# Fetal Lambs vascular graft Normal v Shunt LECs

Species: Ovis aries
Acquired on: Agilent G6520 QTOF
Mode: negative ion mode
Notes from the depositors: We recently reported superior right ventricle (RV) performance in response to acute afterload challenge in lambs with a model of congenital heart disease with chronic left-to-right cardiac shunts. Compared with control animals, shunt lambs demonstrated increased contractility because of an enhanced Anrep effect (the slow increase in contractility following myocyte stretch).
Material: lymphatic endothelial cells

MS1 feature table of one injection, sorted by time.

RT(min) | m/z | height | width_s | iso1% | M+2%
0.22 | 410.849 | 1.5e3 | 8 | 32 | -
0.25 | 202.987 | 1.6e3 | 12 | - | -
0.32 | 203.020 | 1.3e3 | 14 | - | -
0.33 | 235.016 | 3.0e3 | 8 | - | -
0.45 | 412.841 | 1.3e3 | 9 | - | -
0.47 | 256.896 | 1.4e3 | 15 | - | -
0.52 | 201.112 | 1.8e3 | 49 | - | -
0.52 | 121.034 | 1.7e3 | 26 | - | -
0.52 | 280.987 | 1.4e3 | 13 | - | -
0.52 | 194.935 | 1.3e3 | 11 | - | -
0.57 | 265.148 | 1.6e3 | 70 | - | -
0.58 | 235.015 | 2.9e3 | 14 | - | -
0.60 | 361.007 | 1.3e3 | 22 | - | -
0.62 | 192.993 | 2.3e3 | 22 | - | -
0.62 | 304.987 | 1.9e3 | 49 | - | -
0.63 | 193.030 | 2.7e3 | 21 | - | -
0.63 | 192.882 | 1.9e3 | 60 | - | -
0.67 | 182.963 | 1.6e3 | 32 | - | -
0.68 | 202.027 | 1.7e3 | 32 | - | -
0.68 | 164.999 | 1.4e3 | 21 | - | -
0.70 | 252.902 | 1.9e3 | 69 | - | -
0.73 | 256.897 | 1.6e3 | 8 | - | -
0.77 | 302.988 | 2.8e3 | 71 | - | -
0.77 | 276.947 | 1.9e3 | 44 | - | -
0.78 | 121.034 | 1.6e3 | 6 | - | -
0.83 | 410.852 | 2.0e3 | 42 | - | -
0.90 | 256.899 | 1.4e3 | 15 | - | -
0.92 | 438.856 | 1.6e3 | 40 | 32 | -
1.00 | 233.046 | 2.0e3 | 13 | - | -
1.03 | 203.003 | 1.6e3 | 7 | - | -
1.07 | 361.008 | 1.3e3 | 18 | - | -
1.12 | 311.168 | 1.8e3 | 18 | - | -
1.12 | 176.984 | 1.4e3 | 22 | - | -
1.15 | 228.933 | 1.4e3 | 11 | - | -
1.17 | 412.842 | 1.4e3 | 11 | - | -
1.18 | 235.180 | 1.3e3 | 43 | - | -
1.20 | 192.993 | 2.7e3 | 40 | - | -
1.20 | 866.006 | 1.9e3 | 61 | - | -
1.20 | 233.043 | 1.9e3 | 20 | - | -
1.22 | 202.987 | 1.6e3 | 9 | - | -
